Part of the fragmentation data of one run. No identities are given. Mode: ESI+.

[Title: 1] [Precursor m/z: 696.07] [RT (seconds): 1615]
Ion m/z, I(rel) (%)
525.3774, 31
561.3175, 43
565.9948, 42
619.4647, 47
620.4371, 21
626.8466, 74
627.9904, 73
628.8544, 46
635.3088, 33
636.8718, 66
637.6324, 54
639.0428, 24
648.8121, 77
649.8337, 74
650.8190, 34
677.1749, 100
678.0681, 39
678.8580, 37

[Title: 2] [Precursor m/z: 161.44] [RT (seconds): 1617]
Ion m/z, I(rel) (%)
60.0729, 82
72.0529, 8
85.0798, 11
86.9983, 5
91.0414, 17
93.0310, 4
101.1337, 4
102.0476, 20
103.0062, 100
105.0533, 13
114.9782, 19
117.1029, 44
119.1066, 10
128.9211, 32
133.0620, 30
134.0409, 6
143.0403, 28
144.1431, 20

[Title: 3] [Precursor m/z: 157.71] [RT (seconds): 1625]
Ion m/z, I(rel) (%)
76.0879, 5
81.0421, 5
89.0984, 87
93.0799, 3
96.9449, 6
99.1126, 4
111.0970, 5
113.0002, 4
121.0010, 9
122.0364, 4
124.9260, 11
128.9283, 47
139.0687, 100
140.1797, 15
143.0186, 7

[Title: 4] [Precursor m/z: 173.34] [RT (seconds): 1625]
Ion m/z, I(rel) (%)
67.0626, 7
83.0471, 6
85.0149, 26
88.8770, 12
90.9122, 17
105.0370, 22
113.0973, 10
117.1129, 5
119.9651, 7
128.9516, 11
133.0029, 11
134.9654, 7
141.1166, 19
141.9621, 4
143.1783, 7
154.9397, 100
155.8608, 29
158.8690, 3

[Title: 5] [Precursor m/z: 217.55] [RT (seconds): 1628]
Ion m/z, I(rel) (%)
91.0636, 41
129.0873, 10
145.1096, 6
146.1359, 21
149.0180, 10
150.0248, 6
158.1864, 8
159.1313, 7
164.9379, 12
171.1883, 27
172.1752, 8
173.1412, 47
174.1280, 11
175.0648, 10
187.9951, 8
189.1433, 8
198.9615, 100
200.0991, 38

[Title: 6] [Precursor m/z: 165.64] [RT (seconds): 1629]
Ion m/z, I(rel) (%)
68.8874, 28
80.9860, 90
93.0196, 10
103.1217, 51
105.1115, 22
106.9756, 46
120.9569, 79
122.0926, 19
123.1175, 40
124.0660, 40
124.9343, 9
133.0285, 15
134.1036, 12
134.9892, 9
136.1627, 49
147.1139, 100
147.8619, 34
149.0716, 26

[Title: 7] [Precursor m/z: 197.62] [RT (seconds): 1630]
Ion m/z, I(rel) (%)
80.9278, 7
94.0461, 3
95.0582, 3
109.0684, 4
111.0204, 14
113.0278, 3
121.8784, 3
123.0723, 29
125.0081, 5
137.1424, 9
139.0782, 4
150.1840, 2
151.0893, 4
153.1059, 11
165.0529, 3
169.0520, 3
179.1080, 100
180.1572, 10

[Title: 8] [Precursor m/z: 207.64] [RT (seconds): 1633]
Ion m/z, I(rel) (%)
62.9473, 6
91.0091, 3
131.0888, 6
133.0802, 2
137.1270, 2
139.0379, 2
147.1326, 5
147.9973, 2
148.9129, 21
150.1065, 5
151.1621, 2
161.1889, 5
163.0975, 100
164.0058, 9
164.8822, 26
175.1177, 18
177.0559, 2
190.0939, 86

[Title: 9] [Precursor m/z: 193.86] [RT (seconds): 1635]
Ion m/z, I(rel) (%)
80.9565, 8
83.0462, 9
106.8724, 6
112.9909, 7
117.1443, 11
122.1493, 5
124.9688, 6
133.0675, 59
135.0058, 67
136.1215, 8
137.1742, 6
147.0348, 15
149.0702, 100
150.0376, 12
160.9653, 12
175.1332, 70
176.0039, 28
177.1364, 16

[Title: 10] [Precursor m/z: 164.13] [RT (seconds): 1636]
Ion m/z, I(rel) (%)
62.8927, 4
89.0622, 7
100.9519, 2
105.0451, 10
107.0221, 21
117.0707, 2
119.9463, 100
121.0402, 9
135.0576, 13
145.1104, 13
147.1175, 5

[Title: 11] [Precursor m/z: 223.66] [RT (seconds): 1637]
Ion m/z, I(rel) (%)
79.0555, 2
97.0193, 10
120.9308, 4
122.1178, 2
125.0228, 3
142.9385, 2
148.9758, 5
153.1623, 6
164.9145, 37
177.0897, 100
177.9768, 3
179.0580, 9
181.0349, 7
194.9731, 5
205.0551, 22
205.9498, 54
207.0300, 17
208.0045, 2

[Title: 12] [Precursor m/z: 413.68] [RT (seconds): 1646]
Ion m/z, I(rel) (%)
164.9028, 3
171.0807, 9
189.0517, 10
301.1624, 100
302.2764, 12
345.0347, 9
346.0341, 5
353.0455, 3
354.1111, 3
355.0584, 4
356.0454, 3
366.9178, 25
368.0704, 13
368.9660, 7
374.9701, 3
376.9422, 5
394.9704, 11
396.0806, 7

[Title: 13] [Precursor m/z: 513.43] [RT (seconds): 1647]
Ion m/z, I(rel) (%)
338.1136, 19
389.9503, 28
444.2168, 28
444.9604, 74
445.9671, 56
446.9128, 22
453.2060, 45
453.9805, 22
454.9573, 86
456.0002, 49
466.9653, 87
467.9624, 83
469.0049, 25
470.1142, 23
484.6722, 27
494.3143, 39
495.1082, 90
496.2294, 100

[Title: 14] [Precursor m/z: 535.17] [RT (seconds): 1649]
Ion m/z, I(rel) (%)
465.9902, 30
466.9079, 54
467.9907, 24
474.0979, 15
475.2567, 76
476.2550, 49
477.0796, 29
477.9628, 25
488.1565, 51
488.9800, 100
489.9570, 54
491.0926, 20
498.9875, 17
503.4843, 18
506.6533, 30
516.1594, 41
517.1710, 73
518.2235, 41

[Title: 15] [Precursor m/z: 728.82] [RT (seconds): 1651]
Ion m/z, I(rel) (%)
390.2943, 2
523.5673, 5
524.5869, 2
544.7352, 3
545.4827, 22
546.5693, 7
603.5287, 3
641.4183, 2
660.8104, 4
667.7346, 5
668.6923, 20
669.4362, 100
670.3978, 25
681.7946, 4
682.8245, 7
709.7310, 5
710.7836, 5
712.1517, 2

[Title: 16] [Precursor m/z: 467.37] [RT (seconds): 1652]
Ion m/z, I(rel) (%)
351.1020, 9
398.1243, 14
399.0255, 33
405.0595, 8
406.2473, 8
407.0598, 17
408.2445, 22
408.9495, 44
420.0747, 30
420.8975, 100
421.9838, 10
423.0002, 12
426.8177, 13
431.0344, 12
438.4615, 16
448.3087, 24
449.0851, 40
450.0587, 13

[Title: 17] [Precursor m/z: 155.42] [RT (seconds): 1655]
Ion m/z, I(rel) (%)
84.9862, 5
93.0162, 13
94.9618, 13
97.0300, 4
99.0683, 4
109.0326, 32
110.0500, 45
111.0662, 6
111.9506, 4
113.0047, 5
119.0717, 5
123.0854, 24
127.0477, 17
135.0489, 3
137.0453, 100
138.0641, 39
140.1201, 3
145.0703, 2

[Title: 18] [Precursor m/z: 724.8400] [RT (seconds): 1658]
Ion m/z, I(rel) (%)
371.9775, 15
373.1136, 10
374.1073, 11
525.4338, 12
553.3289, 7
577.6254, 13
599.4820, 100
600.5286, 10
655.7907, 7
656.7440, 6
664.4606, 13
665.5422, 21
666.7322, 7
677.6097, 22
678.6456, 9
691.4267, 8
705.5571, 12
706.6432, 9

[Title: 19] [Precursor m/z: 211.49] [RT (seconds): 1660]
Ion m/z, I(rel) (%)
81.0001, 3
109.0322, 2
111.0299, 3
123.1046, 5
125.1621, 10
139.0987, 4
149.0959, 4
150.9639, 3
153.0505, 3
155.1013, 3
164.9901, 100
167.1753, 11
168.2076, 3
169.1033, 2
179.1414, 4
183.1558, 3
193.1211, 26
194.0022, 2

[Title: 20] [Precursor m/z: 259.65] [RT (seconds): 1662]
Ion m/z, I(rel) (%)
147.0479, 14
181.1212, 29
187.0211, 25
189.2166, 13
199.0513, 34
201.0704, 35
203.2022, 32
213.0883, 49
215.1875, 39
216.1793, 18
217.2010, 27
223.0399, 26
227.0612, 66
229.0090, 28
231.0973, 41
241.1063, 100
242.1354, 41
244.9526, 19

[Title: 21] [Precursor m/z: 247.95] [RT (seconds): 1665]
Ion m/z, I(rel) (%)
132.9687, 13
159.1821, 12
164.9376, 14
175.0668, 15
180.9239, 100
187.0465, 17
188.9906, 17
191.0845, 17
201.1125, 49
202.0485, 9
203.0088, 41
204.0779, 16
204.9850, 43
215.1270, 18
219.1203, 10
228.9922, 85
230.1388, 42
231.1397, 20

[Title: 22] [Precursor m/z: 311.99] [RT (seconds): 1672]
Ion m/z, I(rel) (%)
164.8703, 21
243.0603, 12
251.0972, 12
253.1931, 26
254.1509, 21
255.0991, 9
264.9834, 79
265.9945, 15
267.0815, 27
268.0084, 7
268.9944, 14
275.0392, 20
279.1720, 19
282.7838, 14
284.9793, 8
293.0627, 100
293.9707, 35
295.0157, 15

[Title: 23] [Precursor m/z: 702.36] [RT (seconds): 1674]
Ion m/z, I(rel) (%)
372.1638, 6
373.9465, 6
406.1742, 9
572.0892, 34
617.1224, 6
626.0481, 7
634.8776, 9
635.6588, 6
642.8407, 10
643.9559, 6
644.8691, 9
649.1343, 14
654.9624, 6
656.8783, 7
667.1335, 9
683.0847, 100
684.0182, 23
684.9326, 7

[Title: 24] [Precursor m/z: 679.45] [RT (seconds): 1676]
Ion m/z, I(rel) (%)
374.1585, 30
406.1219, 31
550.1362, 100
586.1285, 11
600.0789, 19
604.0663, 13
610.8356, 18
611.8796, 19
612.9147, 14
619.8856, 15
620.8850, 24
621.8285, 19
632.0159, 14
632.8423, 30
633.9135, 17
660.5361, 29
661.1694, 82
662.0288, 24

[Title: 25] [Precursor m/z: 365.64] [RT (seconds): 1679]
Ion m/z, I(rel) (%)
185.0543, 61
186.1435, 5
203.0484, 100
204.0403, 7
262.2664, 5
275.0422, 5
296.9948, 5
305.1113, 21
306.2316, 11
307.0938, 21
308.1063, 9
319.0081, 22
319.9894, 18
321.0843, 5
322.0807, 6
329.0483, 5
347.0545, 32
348.0956, 13

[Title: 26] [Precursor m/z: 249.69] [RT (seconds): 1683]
Ion m/z, I(rel) (%)
97.0602, 32
121.1031, 6
133.9858, 4
136.0580, 100
149.9731, 5
160.0375, 5
172.9834, 4
178.0573, 8
180.9147, 28
189.2344, 4
190.8675, 22
203.0912, 42
204.0823, 10
205.0926, 22
217.1040, 4
221.0564, 4
230.9867, 23
232.1544, 25

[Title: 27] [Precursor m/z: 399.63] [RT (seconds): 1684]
Ion m/z, I(rel) (%)
250.1584, 21
287.3036, 2
298.1184, 10
330.9105, 6
332.1560, 2
339.0747, 4
340.9678, 8
342.0191, 3
352.9570, 21
355.0277, 6
362.9628, 5
370.8645, 5
380.9300, 100
382.0108, 7

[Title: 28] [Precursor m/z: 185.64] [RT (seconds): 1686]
Ion m/z, I(rel) (%)
80.9351, 4
85.0030, 3
87.0385, 7
97.0156, 3
99.0360, 8
100.1000, 7
111.1517, 5
124.9630, 10
127.0325, 20
129.0826, 3
139.0531, 21
141.0553, 7
143.0042, 5
149.1177, 17
153.0474, 10
157.0216, 5
167.0591, 100
167.9676, 31

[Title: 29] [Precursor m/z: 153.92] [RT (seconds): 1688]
Ion m/z, I(rel) (%)
69.0494, 22
71.0755, 4
83.0981, 5
93.0494, 21
93.8695, 3
95.0712, 28
97.0813, 7
107.0663, 20
107.9581, 3
109.0961, 42
110.0471, 5
111.0999, 15
121.0722, 7
123.1457, 2
125.0154, 16
135.0347, 100
136.0599, 51
136.8923, 4

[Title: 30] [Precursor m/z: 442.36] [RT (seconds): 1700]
Ion m/z, I(rel) (%)
171.0334, 8
299.1346, 7
315.1933, 74
316.1534, 17
317.2547, 6
323.1839, 5
395.3274, 9
396.2881, 6
397.2250, 9
399.2630, 100
409.3144, 14
410.2542, 5
411.2209, 10
413.3376, 26
415.3468, 8
423.2685, 18
424.3606, 10
425.4058, 10

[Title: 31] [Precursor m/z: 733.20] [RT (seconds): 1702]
Ion m/z, I(rel) (%)
468.3232, 10
476.4697, 13
477.4987, 11
478.5257, 16
504.4329, 13
549.1675, 12
608.0952, 13
664.4252, 16
673.3665, 100
674.3564, 22
699.8944, 10
700.5372, 36
701.5671, 63
704.9725, 13
713.7916, 22
714.5355, 36
715.3134, 23
731.6975, 10

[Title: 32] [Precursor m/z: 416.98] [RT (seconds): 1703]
Ion m/z, I(rel) (%)
258.1195, 12
261.0545, 12
297.3057, 16
302.3123, 36
303.1866, 89
304.1347, 100
329.1962, 14
356.9220, 29
359.2037, 28
370.3515, 13
371.3269, 54
373.1537, 18
380.4222, 15
385.2986, 37
386.3132, 15
398.2761, 73
399.2716, 60
400.1773, 17

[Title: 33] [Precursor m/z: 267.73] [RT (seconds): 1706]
Ion m/z, I(rel) (%)
141.0023, 4
153.1085, 9
163.1129, 30
179.1488, 18
181.0095, 92
182.1217, 7
193.0635, 4
195.0537, 20
209.0251, 5
211.1680, 13
221.0128, 4
223.0160, 100
224.0343, 15
235.0936, 11
236.1244, 4
239.0268, 5
249.1299, 12
250.1389, 6

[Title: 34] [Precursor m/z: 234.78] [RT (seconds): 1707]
Ion m/z, I(rel) (%)
117.1436, 7
145.1564, 5
163.0085, 18
173.1328, 100
174.0671, 9
179.1404, 11
187.9772, 9
188.9890, 11
189.9797, 25
191.1573, 10
202.1417, 7
203.1675, 8
204.1411, 9
206.0551, 6
207.1822, 7
216.0588, 61
217.0383, 65
218.1122, 10

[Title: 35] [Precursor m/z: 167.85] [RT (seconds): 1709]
Ion m/z, I(rel) (%)
69.0271, 12
81.0687, 7
93.1131, 7
95.0945, 11
107.1009, 16
108.9546, 27
111.0600, 6
123.0094, 36
124.1648, 24
125.1604, 19
135.0423, 37
136.0347, 13
137.0651, 17
138.9427, 42
140.1080, 10
149.0220, 100
150.0983, 64
151.0896, 47

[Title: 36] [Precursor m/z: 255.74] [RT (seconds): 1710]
Ion m/z, I(rel) (%)
97.0966, 11
125.0861, 36
139.1266, 19
164.9723, 13
169.0995, 12
181.1015, 11
183.0047, 51
187.0374, 40
194.9769, 18
196.9996, 14
209.0239, 88
210.0631, 13
210.9874, 44
213.1767, 18
223.1167, 54
227.1089, 35
237.0870, 100
238.1023, 14

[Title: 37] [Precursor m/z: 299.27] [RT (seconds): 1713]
Ion m/z, I(rel) (%)
104.0974, 43
181.1212, 11
186.2157, 46
211.1130, 48
212.0734, 14
225.1118, 22
239.2707, 11
253.2555, 17
254.3105, 12
255.3096, 15
256.2927, 12
266.2303, 10
267.1761, 11
271.0819, 100
272.2334, 22
280.1850, 10
281.1750, 28
282.3276, 15

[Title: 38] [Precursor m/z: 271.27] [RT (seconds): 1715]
Ion m/z, I(rel) (%)
135.0210, 26
158.1766, 57
159.1350, 40
172.1785, 32
181.1498, 35
185.1691, 23
199.1050, 33
225.0716, 76
226.0795, 23
227.0541, 52
238.1703, 29
239.1943, 29
240.2642, 19
241.2349, 27
242.1507, 26
243.2043, 44
252.1852, 66
253.1112, 100

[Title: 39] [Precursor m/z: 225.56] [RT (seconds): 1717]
Ion m/z, I(rel) (%)
137.1101, 16
141.1746, 13
150.1142, 16
162.9367, 21
165.0727, 42
166.1836, 17
167.0652, 14
179.0604, 28
180.0099, 40
181.1049, 42
182.1390, 26
193.1128, 54
194.1118, 21
196.9610, 40
198.1085, 20
207.1125, 99
208.0683, 100
209.0498, 23

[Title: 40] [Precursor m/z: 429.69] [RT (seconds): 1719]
Ion m/z, I(rel) (%)
287.1226, 68
301.2647, 42
309.2164, 34
311.3177, 82
315.2046, 31
316.2076, 34
317.3033, 51
341.0940, 58
355.2435, 27
368.9788, 28
383.2309, 84
385.1635, 29
387.3134, 59
396.3136, 25
397.4001, 52
410.3354, 29
411.1136, 100
412.1368, 47

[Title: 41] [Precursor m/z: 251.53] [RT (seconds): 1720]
Ion m/z, I(rel) (%)
136.9253, 4
165.0381, 2
178.9641, 4
191.0810, 4
192.9950, 12
205.1209, 6
207.0830, 100
209.1600, 2
219.1492, 6
221.1180, 2
223.1294, 3
233.0547, 16
234.1550, 3

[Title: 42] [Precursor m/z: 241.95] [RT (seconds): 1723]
Ion m/z, I(rel) (%)
150.9800, 13
153.0974, 20
155.1142, 15
175.0786, 10
180.9550, 64
182.1403, 10
183.1486, 9
195.1694, 25
196.0702, 12
197.0536, 73
198.0994, 12
199.1380, 16
209.0402, 85
210.1156, 49
213.0639, 10
223.0390, 100
224.1263, 33
225.0398, 38

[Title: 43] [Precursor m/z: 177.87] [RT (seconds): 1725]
Ion m/z, I(rel) (%)
81.0350, 3
95.0750, 6
98.9239, 2
105.0222, 2
109.0713, 4
121.0952, 25
122.0840, 3
131.0417, 15
133.0146, 7
135.1161, 6
149.0447, 100
150.1083, 12
158.9957, 31
159.9766, 6
161.0790, 13

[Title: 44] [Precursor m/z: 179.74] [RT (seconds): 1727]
Ion m/z, I(rel) (%)
100.9614, 11
105.0682, 10
119.1194, 15
120.0576, 6
121.0353, 12
123.1339, 4
132.9677, 10
135.0004, 20
137.1622, 29
138.0397, 4
147.0298, 9
148.1210, 6
150.9016, 12
152.0145, 5
160.9860, 100
162.0167, 26
163.1236, 18
165.1455, 5

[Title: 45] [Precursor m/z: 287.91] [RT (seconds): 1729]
Ion m/z, I(rel) (%)
110.9979, 11
142.9645, 22
173.0277, 23
174.9421, 23
219.0593, 13
227.2447, 13
229.1536, 13
240.9635, 25
243.1565, 22
244.2151, 9
245.1453, 10
251.1488, 10
255.1347, 31
257.0164, 22
259.1235, 12
269.2723, 100
270.2878, 25
271.1826, 18

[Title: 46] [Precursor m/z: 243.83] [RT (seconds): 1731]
Ion m/z, I(rel) (%)
125.0360, 5
128.0764, 29
145.1384, 100
153.1507, 4
171.0490, 4
175.0875, 11
181.0725, 9
183.0928, 5
185.0548, 4
197.0125, 22
198.2031, 5
198.9945, 18
211.1670, 26
212.1118, 6
215.1153, 5
225.0708, 36
226.1433, 16
226.9744, 8

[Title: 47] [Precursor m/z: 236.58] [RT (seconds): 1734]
Ion m/z, I(rel) (%)
132.8830, 20
150.8398, 12
163.1281, 9
167.0119, 13
175.1500, 18
177.1157, 16
179.1786, 18
190.0488, 19
191.1234, 19
192.0458, 20
193.0637, 41
200.0928, 11
205.2213, 25
207.8784, 10
208.9187, 10
218.0477, 33
219.1170, 100
227.0471, 11

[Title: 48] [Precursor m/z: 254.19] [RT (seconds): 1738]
Ion m/z, I(rel) (%)
137.0209, 15
166.9883, 21
179.1650, 26
181.0240, 18
193.1613, 44
195.1880, 33
197.1612, 15
207.0905, 49
208.2200, 21
209.1432, 100
211.1082, 26
217.1973, 12
221.1750, 53
225.0819, 39
226.1313, 12
235.1424, 78
236.1063, 57
237.0998, 29

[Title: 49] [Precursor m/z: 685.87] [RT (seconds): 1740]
Ion m/z, I(rel) (%)
341.0905, 34
347.1372, 24
413.4009, 45
414.2938, 22
429.0034, 60
457.4431, 23
557.1143, 26
572.3994, 39
573.4169, 39
597.5887, 27
625.4122, 59
627.4406, 64
628.7058, 24
652.3965, 33
653.4805, 54
666.8125, 100
667.6713, 69
668.7858, 44

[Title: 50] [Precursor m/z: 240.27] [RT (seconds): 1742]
Ion m/z, I(rel) (%)
134.9906, 12
151.1653, 8
152.9872, 61
154.0709, 7
163.1367, 7
167.0023, 25
177.0000, 8
181.1527, 13
192.9832, 6
195.0866, 100
196.0125, 18
197.1281, 9
199.0073, 6
207.0787, 28
209.1886, 8
221.1656, 28
222.1410, 6
223.2061, 13

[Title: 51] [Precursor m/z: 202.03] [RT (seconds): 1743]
Ion m/z, I(rel) (%)
62.9407, 4
95.1277, 4
107.9303, 17
113.1058, 5
123.1261, 8
127.0353, 3
129.1301, 4
141.1747, 32
155.0047, 5
157.1429, 56
159.0719, 33
164.9855, 3
169.0197, 19
173.0504, 5
175.0714, 39
183.0375, 100
184.1235, 14
185.1073, 7

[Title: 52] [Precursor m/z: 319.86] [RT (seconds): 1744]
Ion m/z, I(rel) (%)
195.1067, 3
207.1650, 4
231.0819, 4
257.2861, 34
259.1596, 4
261.1647, 9
272.9980, 8
274.0175, 3
275.1844, 13
276.2360, 4
281.0517, 4
283.1280, 4
287.2530, 100
288.3149, 4
301.2306, 48
302.1857, 14
303.2843, 4
310.8564, 6

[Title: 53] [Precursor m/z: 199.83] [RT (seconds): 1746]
Ion m/z, I(rel) (%)
108.0324, 7
111.0903, 52
112.9515, 8
123.1229, 6
137.0719, 6
138.9666, 9
153.0179, 45
154.0858, 12
155.0585, 37
156.0161, 7
157.1163, 8
163.0961, 11
167.0185, 100
168.0631, 13
171.1461, 8
180.9954, 72
182.0307, 18
183.0385, 9

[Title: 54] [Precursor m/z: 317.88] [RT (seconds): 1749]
Ion m/z, I(rel) (%)
167.0797, 45
187.1584, 10
203.1865, 11
213.0018, 7
227.1869, 6
255.1610, 14
256.3149, 100
261.1786, 7
271.1263, 35
273.1453, 17
274.1369, 16
280.8825, 11
285.2275, 19
288.7820, 7
299.2160, 47
300.2862, 20
301.2500, 12
308.9762, 6

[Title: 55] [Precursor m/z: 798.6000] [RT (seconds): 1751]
Ion m/z, I(rel) (%)
515.3392, 12
521.6299, 9
541.4235, 7
542.8110, 8
543.5614, 13
571.5271, 11
615.5637, 16
656.6710, 17
657.5780, 10
737.7789, 12
738.6899, 29
739.4943, 100
752.6246, 8
755.6649, 21
766.6060, 8
779.4808, 15
780.6483, 24
781.6072, 9

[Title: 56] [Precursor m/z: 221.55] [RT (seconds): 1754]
Ion m/z, I(rel) (%)
101.0197, 28
147.0289, 7
149.0094, 8
153.1822, 7
161.0967, 11
162.1662, 8
163.1251, 21
165.0890, 23
175.0840, 17
177.9830, 100
179.1271, 11
189.0363, 14
190.1576, 6
193.1951, 16
203.0388, 48
204.0518, 39
205.0433, 14
206.2458, 7

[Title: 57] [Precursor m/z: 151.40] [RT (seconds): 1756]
Ion m/z, I(rel) (%)
81.0917, 4
82.9210, 13
89.0178, 41
91.0460, 3
93.0621, 21
95.0655, 7
104.9845, 3
107.0176, 95
109.1351, 33
110.1239, 3
111.1422, 6
121.0264, 8
123.0825, 41
123.9711, 3
133.0196, 100
134.0574, 14
135.0930, 5
136.0024, 3

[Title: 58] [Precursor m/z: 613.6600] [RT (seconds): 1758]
Ion m/z, I(rel) (%)
344.1820, 5
355.1301, 100
357.4167, 10
359.2350, 10
437.4948, 7
484.2140, 84
485.2689, 11
500.4520, 7
553.4968, 9
555.1425, 6
556.2031, 11
569.3659, 13
580.4380, 22
581.4712, 17
582.4308, 8
591.7484, 7
595.3113, 35
596.3447, 16

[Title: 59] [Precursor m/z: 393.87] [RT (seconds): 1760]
Ion m/z, I(rel) (%)
251.2203, 33
279.1263, 60
281.2535, 51
307.3021, 13
321.2897, 14
325.3054, 13
333.2245, 17
335.0895, 55
336.2587, 13
337.1863, 14
347.1385, 34
349.2589, 33
361.3479, 65
363.4023, 16
375.1576, 100
376.2029, 15
377.1759, 14
380.1026, 17

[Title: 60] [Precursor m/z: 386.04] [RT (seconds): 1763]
Ion m/z, I(rel) (%)
203.1822, 5
243.2049, 7
273.1979, 15
287.1455, 51
288.0876, 5
293.3262, 6
295.2663, 6
317.1718, 8
324.3813, 100
325.1441, 5
329.1958, 6
339.3686, 8
340.8865, 17
353.2870, 18
355.4282, 19
367.1713, 32
368.1559, 8
369.2747, 16

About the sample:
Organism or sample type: Mus musculus
MS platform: LTQ FT
Material: abdomen tissue section
Time: embryonic day 12.5
Dataset: mouse embryo tissue section nanoDESI data dependent collection
Accession: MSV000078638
